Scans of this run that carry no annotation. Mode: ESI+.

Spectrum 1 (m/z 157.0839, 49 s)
strong (>30%): 157.086
medium (5-30%): 99.048
weak (<5%): 95.081 139.075 141.091

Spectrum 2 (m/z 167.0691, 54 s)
strong (>30%): 167.070
medium (5-30%): 84.961

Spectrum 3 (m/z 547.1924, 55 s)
strong (>30%): 337.105
medium (5-30%): 233.054 233.079 234.087 338.106 339.110
weak (<5%): 286.079 338.032 345.145 371.199

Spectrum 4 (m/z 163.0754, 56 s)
strong (>30%): 163.073
medium (5-30%): 105.038

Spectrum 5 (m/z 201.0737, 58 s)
strong (>30%): 85.102 95.050 105.027 137.097 155.074 162.060 183.101 185.030 193.084
medium (5-30%): 175.851

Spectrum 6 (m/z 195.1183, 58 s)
strong (>30%): 195.116
medium (5-30%): 89.054 105.036 115.993 135.100 139.078 151.103 177.021 179.097 185.040

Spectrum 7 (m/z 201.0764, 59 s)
strong (>30%): 151.076 176.951 182.090 185.016 191.000 197.993
medium (5-30%): 183.197

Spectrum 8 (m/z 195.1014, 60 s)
strong (>30%): 195.103
medium (5-30%): 133.087 166.950 167.028 172.972

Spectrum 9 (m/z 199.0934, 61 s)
strong (>30%): 105.034 106.035 140.932 157.080 165.051 176.974 179.961 181.080 191.076
medium (5-30%): 99.035

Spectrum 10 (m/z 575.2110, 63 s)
strong (>30%): 337.104 365.139 366.140
medium (5-30%): 234.090 261.103 338.081 338.113 364.979 431.065 445.217

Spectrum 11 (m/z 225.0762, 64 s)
strong (>30%): 225.076
medium (5-30%): 85.000 111.047 153.049 165.132 207.015 207.066 214.924 221.001 223.207

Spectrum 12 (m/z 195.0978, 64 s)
strong (>30%): 195.101
medium (5-30%): 167.027 179.078
weak (<5%): 136.017

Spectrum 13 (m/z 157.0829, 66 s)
strong (>30%): 157.085
medium (5-30%): 97.066 105.034 123.079 139.071 139.122 141.096 144.020
weak (<5%): 153.033

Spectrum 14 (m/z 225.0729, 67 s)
strong (>30%): 161.072

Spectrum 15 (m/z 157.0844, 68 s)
strong (>30%): 157.083
medium (5-30%): 156.070

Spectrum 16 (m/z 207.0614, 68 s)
strong (>30%): 207.063
medium (5-30%): 147.982 194.982 196.948 198.912

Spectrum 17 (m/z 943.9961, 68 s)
strong (>30%): 943.984
medium (5-30%): 247.929 323.006 437.099 546.928 566.971 616.990 677.990 901.997
weak (<5%): 796.924

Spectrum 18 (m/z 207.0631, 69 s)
strong (>30%): 105.032 207.062
medium (5-30%): 111.079 179.087 188.222 197.010 198.014 204.060

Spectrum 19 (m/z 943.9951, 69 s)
strong (>30%): 944.007
medium (5-30%): 175.039 565.079 565.980 597.169 734.925 836.983 903.895 941.523
weak (<5%): 412.126

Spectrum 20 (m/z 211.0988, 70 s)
strong (>30%): 149.059
medium (5-30%): 77.043 105.017 105.033 106.029 125.052 150.070 167.063 206.049 211.097

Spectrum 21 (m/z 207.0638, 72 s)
strong (>30%): 207.062
medium (5-30%): 164.981 178.999
weak (<5%): 199.866

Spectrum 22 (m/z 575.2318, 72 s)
strong (>30%): 261.110 337.106 365.138
medium (5-30%): 234.091 255.237 258.946 259.089 338.104 365.098 366.138

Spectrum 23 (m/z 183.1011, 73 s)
strong (>30%): 159.969 183.101
medium (5-30%): 113.059 123.050 125.058 139.075 141.926 166.097 177.941 178.985

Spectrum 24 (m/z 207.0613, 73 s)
strong (>30%): 207.064
medium (5-30%): 105.035 191.071

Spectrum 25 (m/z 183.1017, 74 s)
strong (>30%): 183.100
medium (5-30%): 141.964 148.979 159.969 177.987
weak (<5%): 94.061 131.977 141.873 143.953 160.971

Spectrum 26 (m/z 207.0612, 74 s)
strong (>30%): 189.109 207.064
medium (5-30%): 105.033 125.988 164.969
weak (<5%): 94.938

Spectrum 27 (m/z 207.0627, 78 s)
strong (>30%): 207.062
medium (5-30%): 147.101 165.051 167.065 197.001
weak (<5%): 179.984

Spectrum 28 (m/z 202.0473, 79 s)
strong (>30%): 202.044
medium (5-30%): 97.065 159.961 184.078 184.104 189.008 189.856

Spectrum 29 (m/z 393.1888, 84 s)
strong (>30%): 233.081
medium (5-30%): 183.099 234.073 391.298
weak (<5%): 167.030 225.044 233.018 303.081 347.041 370.221

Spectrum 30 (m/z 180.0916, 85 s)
strong (>30%): 179.069 180.135
medium (5-30%): 180.061 180.102

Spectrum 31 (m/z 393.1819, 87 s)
strong (>30%): 233.080
medium (5-30%): 143.113 149.027 215.022 234.086 241.042 259.772 315.167 349.056 359.171

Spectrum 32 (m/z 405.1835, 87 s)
strong (>30%): 245.075 263.080
medium (5-30%): 163.072 217.054 235.086 244.987 263.021 321.963 341.161 375.094

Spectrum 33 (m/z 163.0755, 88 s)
strong (>30%): 163.072
medium (5-30%): 105.036 134.018 139.988

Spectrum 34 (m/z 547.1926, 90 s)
strong (>30%): 337.105
medium (5-30%): 233.078 338.112
weak (<5%): 163.077 235.094 245.070 251.078 261.114 389.014 508.985

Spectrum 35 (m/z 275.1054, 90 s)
strong (>30%): 275.109
medium (5-30%): 178.084 215.014 217.070 231.083 237.242 245.029 251.972 256.122 273.064

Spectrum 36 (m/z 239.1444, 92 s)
strong (>30%): 89.047 89.060 95.090 105.037 133.091 163.051 163.074 204.090 217.006 231.054

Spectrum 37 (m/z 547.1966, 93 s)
strong (>30%): 337.105 338.106
medium (5-30%): 233.036 233.082 234.075 317.046 339.085
weak (<5%): 267.158 365.114 389.029

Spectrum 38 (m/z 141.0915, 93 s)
strong (>30%): 113.097 141.087
medium (5-30%): 97.052 123.061 123.076 124.084 125.094

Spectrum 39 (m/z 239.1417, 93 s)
strong (>30%): 93.072 133.084 158.060 163.076 239.139
medium (5-30%): 89.063 105.033 107.070 177.151 179.074

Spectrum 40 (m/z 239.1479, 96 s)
strong (>30%): 89.064 163.077
medium (5-30%): 105.036 133.082 163.034 179.150 181.096 209.113 223.117 235.042

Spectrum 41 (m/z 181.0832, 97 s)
strong (>30%): 181.083
weak (<5%): 93.068 157.972 159.975 177.983

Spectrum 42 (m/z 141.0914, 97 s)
strong (>30%): 97.067 141.093
medium (5-30%): 91.057 95.078 99.945 113.066 113.096 123.083 124.090
weak (<5%): 125.091

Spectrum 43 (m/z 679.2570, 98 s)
strong (>30%): 337.104 365.135
medium (5-30%): 338.104 366.092 366.140
weak (<5%): 336.945 338.051 366.186 367.141

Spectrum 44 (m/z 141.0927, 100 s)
strong (>30%): 141.093
medium (5-30%): 95.034 97.064 111.041 113.087 123.081 124.086

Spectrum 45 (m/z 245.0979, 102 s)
strong (>30%): 245.098
medium (5-30%): 118.084 123.041 211.105 221.020 227.109
weak (<5%): 152.805

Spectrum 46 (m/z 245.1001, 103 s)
strong (>30%): 217.079 245.102
medium (5-30%): 121.090 178.929 191.007 203.037 217.047 235.055 243.081
weak (<5%): 186.190

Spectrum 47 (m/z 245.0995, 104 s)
strong (>30%): 245.100
medium (5-30%): 111.084 141.031 156.061 174.083 181.087 196.984 215.017 243.225

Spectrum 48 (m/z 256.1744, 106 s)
strong (>30%): 239.142
medium (5-30%): 84.966 104.994 133.086 135.099 181.119 199.173 237.221 239.032 240.154

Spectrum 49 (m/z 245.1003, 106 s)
strong (>30%): 245.103
medium (5-30%): 121.096 148.123 190.127 191.100 209.109 216.022 217.075 227.133 240.080

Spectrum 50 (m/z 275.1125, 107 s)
strong (>30%): 275.112
medium (5-30%): 101.030 101.060 129.130 164.137 199.094 217.105 223.130 249.037 254.093

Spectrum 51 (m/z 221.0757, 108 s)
strong (>30%): 185.123 214.956 221.074
medium (5-30%): 118.864 193.040 197.003 215.009

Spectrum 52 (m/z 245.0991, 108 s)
strong (>30%): 105.039 111.044 156.079 168.085 181.082 197.110 210.123 214.074 226.080 234.072

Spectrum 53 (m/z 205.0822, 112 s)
strong (>30%): 140.075 147.037 160.991 181.987 187.105

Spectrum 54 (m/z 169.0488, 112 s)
strong (>30%): 169.050
medium (5-30%): 166.004

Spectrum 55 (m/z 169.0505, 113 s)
strong (>30%): 98.065 110.034 111.013 111.037 123.083 126.031 141.026 141.054 146.968 159.052

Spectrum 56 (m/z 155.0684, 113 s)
strong (>30%): 96.054 113.969 127.069 139.066 155.065
medium (5-30%): 91.050 109.099 132.047

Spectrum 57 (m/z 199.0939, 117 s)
strong (>30%): 183.099 199.093
medium (5-30%): 97.051 99.035 123.084

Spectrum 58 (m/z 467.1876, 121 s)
strong (>30%): 467.189
medium (5-30%): 194.060 225.066 231.065 231.150 255.098 257.117 283.145 287.117 332.084

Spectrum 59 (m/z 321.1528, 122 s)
strong (>30%): 303.137 319.131 321.154
medium (5-30%): 165.095 193.059 255.098 257.097 261.127 304.141 319.233

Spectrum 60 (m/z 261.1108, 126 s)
strong (>30%): 95.016 124.066 147.126 160.073 189.091 199.116 227.141 243.026 244.026 245.231

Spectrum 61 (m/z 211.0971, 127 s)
strong (>30%): 105.035 149.063 211.101
medium (5-30%): 137.055 150.053 151.033 155.084 169.053 192.064 193.062

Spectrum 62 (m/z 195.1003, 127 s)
strong (>30%): 109.025 133.095 135.085 138.075 153.927 167.066 171.030 177.072 177.159 178.088

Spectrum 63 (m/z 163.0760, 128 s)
strong (>30%): 163.072
medium (5-30%): 105.032 152.046

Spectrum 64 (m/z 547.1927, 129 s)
strong (>30%): 337.107
medium (5-30%): 233.075 338.108
weak (<5%): 234.088 300.028 337.019 339.070 366.126 526.981 544.182

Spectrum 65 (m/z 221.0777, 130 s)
strong (>30%): 221.075
medium (5-30%): 163.094 197.031
weak (<5%): 203.133 204.961 213.069

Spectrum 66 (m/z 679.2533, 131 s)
strong (>30%): 337.104 365.137
medium (5-30%): 338.114 366.136
weak (<5%): 339.118 364.983 367.148 498.137

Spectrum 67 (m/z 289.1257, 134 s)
strong (>30%): 289.127
medium (5-30%): 97.017 160.920 173.066 191.031 195.112 216.034 244.978 259.990 281.044

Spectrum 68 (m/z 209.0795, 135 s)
strong (>30%): 95.054 105.036 125.062 149.060 165.127 177.062 178.060 184.946 191.111 194.063

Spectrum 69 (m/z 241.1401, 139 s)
strong (>30%): 241.141
medium (5-30%): 101.059 137.100 165.096 177.099 205.065 205.166 223.099 224.105 225.108

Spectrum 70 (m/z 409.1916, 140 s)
strong (>30%): 409.186
medium (5-30%): 391.180
weak (<5%): 153.059 211.071 233.044 285.040 322.227 339.222 391.262 392.189

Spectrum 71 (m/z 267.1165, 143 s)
strong (>30%): 267.117
medium (5-30%): 95.085 121.101 138.097 185.058 191.117 211.107 223.123 249.116 261.056

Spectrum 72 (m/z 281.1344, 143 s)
strong (>30%): 281.136
medium (5-30%): 153.061 193.198 199.003 204.001 205.047 217.015 249.065 265.151 279.078

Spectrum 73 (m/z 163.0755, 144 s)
strong (>30%): 105.035 163.072
medium (5-30%): 105.017 137.095

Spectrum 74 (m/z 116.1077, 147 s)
strong (>30%): 116.105
medium (5-30%): 104.920

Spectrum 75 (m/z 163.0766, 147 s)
strong (>30%): 163.075
medium (5-30%): 105.035

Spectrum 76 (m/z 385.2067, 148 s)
strong (>30%): 133.085 207.132 276.019 371.171 371.234 383.170 383.209 385.203
medium (5-30%): 103.038 209.143

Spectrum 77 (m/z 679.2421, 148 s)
strong (>30%): 337.104 365.134
medium (5-30%): 337.049 338.114 366.136 367.154
weak (<5%): 338.086 365.066 367.128 677.241

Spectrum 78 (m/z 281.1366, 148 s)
strong (>30%): 281.138
medium (5-30%): 263.093 263.249 265.139
weak (<5%): 123.121 160.964 223.109 247.236 251.092 251.114

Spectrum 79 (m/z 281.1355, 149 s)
strong (>30%): 281.137
medium (5-30%): 265.136
weak (<5%): 85.103 167.089 207.100 215.022 245.217 247.221 263.115 265.086

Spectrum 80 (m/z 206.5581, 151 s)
strong (>30%): 105.033 149.084 161.088 173.002 189.086 190.128
medium (5-30%): 128.885

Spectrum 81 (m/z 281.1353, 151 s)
strong (>30%): 281.137
medium (5-30%): 111.088 161.094 251.081 265.140 279.096
weak (<5%): 119.086 139.018 203.128 221.158

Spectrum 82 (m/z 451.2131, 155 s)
strong (>30%): 451.212
medium (5-30%): 393.212
weak (<5%): 182.094 209.099 223.085 239.111 294.222 382.239 394.196 448.257

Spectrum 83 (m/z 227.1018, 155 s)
strong (>30%): 105.036 125.062 167.107 167.140 167.177 208.113 209.127 209.156 211.098 227.099

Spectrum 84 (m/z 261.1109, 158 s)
strong (>30%): 110.108 173.036 178.985 207.110 207.136 211.073 215.082 227.167 229.094 230.111

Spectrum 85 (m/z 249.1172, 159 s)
strong (>30%): 189.046 227.102 233.070 249.114
medium (5-30%): 183.079 190.084 192.111 205.086 207.022 207.050

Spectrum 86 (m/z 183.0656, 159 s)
strong (>30%): 183.069
medium (5-30%): 77.042 110.095 121.048 123.047 148.980 154.128 155.078 159.974 165.069

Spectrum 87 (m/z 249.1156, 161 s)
strong (>30%): 249.113
medium (5-30%): 187.077 189.049 207.030 209.110 227.107 232.064 233.064 234.065 234.089

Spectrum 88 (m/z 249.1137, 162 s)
strong (>30%): 157.067 159.084 187.074 203.080 231.128
medium (5-30%): 133.073 173.034 187.151 205.116 227.102

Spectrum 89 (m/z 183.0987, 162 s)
strong (>30%): 183.100
weak (<5%): 93.068 97.099 121.083 121.105 136.069 141.056 143.027 159.968

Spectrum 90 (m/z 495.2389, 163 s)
strong (>30%): 495.239
medium (5-30%): 181.043 227.070 271.102 279.146 281.125 281.147 337.107 337.180 437.228

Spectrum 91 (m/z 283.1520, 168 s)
strong (>30%): 283.155
medium (5-30%): 123.047 139.114 149.061 183.103 237.154 247.248 265.117 265.142 265.251

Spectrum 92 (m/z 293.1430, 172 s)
strong (>30%): 293.140
medium (5-30%): 148.115 161.064 187.153 189.051 193.157 209.110 235.007 249.113 291.113

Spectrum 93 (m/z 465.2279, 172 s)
strong (>30%): 465.229
medium (5-30%): 181.076 233.078 237.119 303.050 339.047 382.208 419.233 463.192 463.248

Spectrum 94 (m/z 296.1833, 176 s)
strong (>30%): 89.060 123.083 133.083 177.081 177.110
medium (5-30%): 237.207 239.139 265.173 279.235 283.165

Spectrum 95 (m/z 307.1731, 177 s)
strong (>30%): 81.069 133.088 166.087 193.090 206.047 265.139 272.157 283.183 289.099 289.160

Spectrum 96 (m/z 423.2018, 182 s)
strong (>30%): 167.069 355.156
medium (5-30%): 168.073 193.086 276.114 387.160 387.189 405.189 421.196 423.198

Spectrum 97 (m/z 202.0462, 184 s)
strong (>30%): 202.047
medium (5-30%): 121.100 141.068 156.113 160.038 166.052 183.089

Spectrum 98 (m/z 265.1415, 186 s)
strong (>30%): 265.142
weak (<5%): 149.077 165.097 185.120 205.091 209.119 231.137 249.045 249.144 263.118

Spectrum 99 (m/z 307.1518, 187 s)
strong (>30%): 307.154
weak (<5%): 89.057 145.113 159.065 169.052 257.077 264.139 289.150 291.155 305.146

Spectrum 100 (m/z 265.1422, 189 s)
strong (>30%): 265.141
medium (5-30%): 249.099 249.114 249.152
weak (<5%): 137.029 159.113 161.035 241.083 247.087 263.117

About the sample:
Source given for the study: environmental samples
Instrument: maXis
Run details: treatment: cadaver decomposition; setting: temperate forest facility; method: reverse phase C18, positive ESI, maXis II; material: soil swab near human cadaver
Study: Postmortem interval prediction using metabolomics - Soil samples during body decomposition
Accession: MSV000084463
